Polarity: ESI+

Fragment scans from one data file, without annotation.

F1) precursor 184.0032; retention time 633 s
(184.0032 1.000)

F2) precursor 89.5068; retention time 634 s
(81.5206 1.000) / (82.0223 0.058) / (82.5372 0.033) / (84.9598 0.080) / (89.5068 0.202)

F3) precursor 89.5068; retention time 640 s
(72.9372 0.318) / (87.0041 1.000)

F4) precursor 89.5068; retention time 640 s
(72.9372 0.377) / (87.0042 1.000)

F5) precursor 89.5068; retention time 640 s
(72.9373 0.335) / (87.0042 1.000)

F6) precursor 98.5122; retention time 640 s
(56.9651 0.719) / (87.0041 1.000)

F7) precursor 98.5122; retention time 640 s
(56.9651 1.000) / (87.0041 0.886)

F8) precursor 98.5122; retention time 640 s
(56.9651 1.000) / (87.0042 0.420)

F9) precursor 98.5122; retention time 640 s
(56.9651 1.000) / (87.0042 0.363)

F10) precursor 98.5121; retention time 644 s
(82.0222 0.376) / (84.9597 0.974) / (88.0757 0.420) / (90.0084 0.172) / (90.9766 0.121) / (91.0244 0.150) / (91.0275 0.730) / (94.0451 1.000) / (95.0438 0.121)

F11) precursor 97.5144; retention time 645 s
(82.0222 0.351) / (84.9597 0.994) / (88.0757 0.436) / (90.0084 0.150) / (90.9766 0.115) / (91.0244 0.128) / (91.0275 0.714) / (94.0451 1.000) / (95.0438 0.172)

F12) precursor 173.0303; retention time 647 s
(90.9034 0.248) / (122.0194 0.341) / (131.9300 0.486) / (132.0038 0.156) / (149.9407 1.000) / (150.0144 0.723) / (167.9512 0.065)

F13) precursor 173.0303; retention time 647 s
(90.9034 0.182) / (122.0194 0.484) / (131.9301 0.364) / (132.0038 0.219) / (149.9407 0.779) / (150.0145 1.000)

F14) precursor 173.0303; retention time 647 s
(90.9033 0.102) / (99.0034 0.070) / (122.0194 0.486) / (131.9300 0.191) / (132.0037 0.220) / (149.9406 0.408) / (149.9786 0.071) / (150.0144 1.000)

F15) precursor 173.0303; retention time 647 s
(122.0193 0.448) / (131.9299 0.180) / (132.0037 0.205) / (149.9406 0.359) / (149.9788 0.108) / (150.0143 1.000)

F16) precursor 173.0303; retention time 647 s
(122.0194 0.478) / (132.0038 0.218) / (149.9407 0.396) / (150.0144 1.000)

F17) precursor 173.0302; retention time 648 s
(90.9033 0.249) / (122.0193 0.259) / (131.9300 0.494) / (132.0037 0.141) / (149.9406 1.000) / (150.0143 0.575) / (167.9510 0.067)

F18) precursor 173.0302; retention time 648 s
(90.9034 0.143) / (99.0033 0.067) / (122.0194 0.435) / (131.9300 0.286) / (132.0037 0.235) / (149.9407 0.566) / (150.0144 1.000)

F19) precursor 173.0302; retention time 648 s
(90.9033 0.098) / (99.0033 0.069) / (122.0193 0.446) / (131.9300 0.181) / (132.0037 0.240) / (149.9406 0.375) / (149.9786 0.069) / (150.0143 1.000)

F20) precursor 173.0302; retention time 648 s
(122.0193 0.463) / (131.9300 0.165) / (132.0037 0.226) / (149.9406 0.344) / (150.0143 1.000)

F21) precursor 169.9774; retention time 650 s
(84.9598 0.044) / (94.0452 0.034) / (97.9914 0.093) / (102.0339 1.000) / (109.0225 0.037) / (110.0201 0.602) / (111.0203 0.139) / (111.0391 0.123) / (112.0179 0.054) / (113.9637 0.168) / (125.9863 0.231) / (128.9508 0.035) / (130.9665 0.046) / (139.0180 0.086) / (139.9880 0.047) / (141.9587 0.035) / (145.0353 0.172) / (147.0310 0.109) / (154.9903 0.336) / (158.9614 0.081) / (167.0129 0.331) / (169.9774 0.106)

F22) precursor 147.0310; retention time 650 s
(143.0397 0.164) / (145.0353 1.000) / (147.0310 0.663)

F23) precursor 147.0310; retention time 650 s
(123.9645 0.104) / (124.0151 1.000) / (142.0257 0.125) / (147.0311 0.085)

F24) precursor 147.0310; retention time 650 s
(123.9645 0.068) / (124.0151 1.000) / (142.0257 0.132) / (147.0311 0.075)

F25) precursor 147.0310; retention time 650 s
(123.9644 0.213) / (124.0150 1.000) / (142.0256 0.126) / (147.0310 0.100)

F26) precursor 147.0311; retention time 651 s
(123.9645 0.096) / (124.0151 1.000) / (142.0258 0.119) / (147.0311 0.084)

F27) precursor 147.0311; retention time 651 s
(123.9645 0.218) / (124.0151 1.000) / (142.0257 0.124) / (147.0312 0.096)

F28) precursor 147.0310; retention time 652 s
(123.9645 0.238) / (124.0151 1.000) / (142.0257 0.125) / (147.0311 0.099)

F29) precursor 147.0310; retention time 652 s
(123.9646 0.103) / (124.0152 1.000) / (142.0258 0.120) / (147.0312 0.090)

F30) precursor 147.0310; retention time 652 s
(123.9645 0.065) / (124.0151 1.000) / (142.0257 0.114) / (147.0311 0.074)

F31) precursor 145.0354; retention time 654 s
(121.9664 0.226) / (122.0194 1.000)

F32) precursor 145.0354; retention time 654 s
(97.0077 0.053) / (121.9662 0.126) / (122.0193 1.000) / (145.0354 0.050)

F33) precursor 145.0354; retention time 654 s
(62.9292 0.096) / (121.9663 0.573) / (122.0193 1.000)

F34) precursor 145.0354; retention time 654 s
(97.0077 0.060) / (121.9663 0.085) / (122.0193 1.000)

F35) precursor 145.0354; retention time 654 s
(121.9663 0.072) / (122.0193 1.000)

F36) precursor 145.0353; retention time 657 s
(143.0397 0.199) / (145.0353 1.000)

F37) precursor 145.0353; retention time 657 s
(97.0077 0.060) / (121.9663 0.123) / (122.0194 1.000) / (145.0354 0.046)

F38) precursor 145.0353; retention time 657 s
(62.9292 0.087) / (121.9662 0.497) / (122.0193 1.000)

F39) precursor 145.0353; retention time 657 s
(97.0077 0.054) / (121.9663 0.082) / (122.0193 1.000)

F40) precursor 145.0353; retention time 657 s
(121.9663 0.082) / (122.0194 1.000)

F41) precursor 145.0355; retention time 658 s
(97.0077 0.053) / (121.9664 0.180) / (122.0194 1.000) / (145.0355 0.050)

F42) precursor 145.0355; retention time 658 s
(97.0078 0.059) / (121.9664 0.089) / (122.0195 1.000)

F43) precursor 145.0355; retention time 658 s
(62.9293 0.094) / (121.9664 0.599) / (122.0194 1.000)

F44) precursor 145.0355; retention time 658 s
(121.9664 0.288) / (122.0194 1.000)
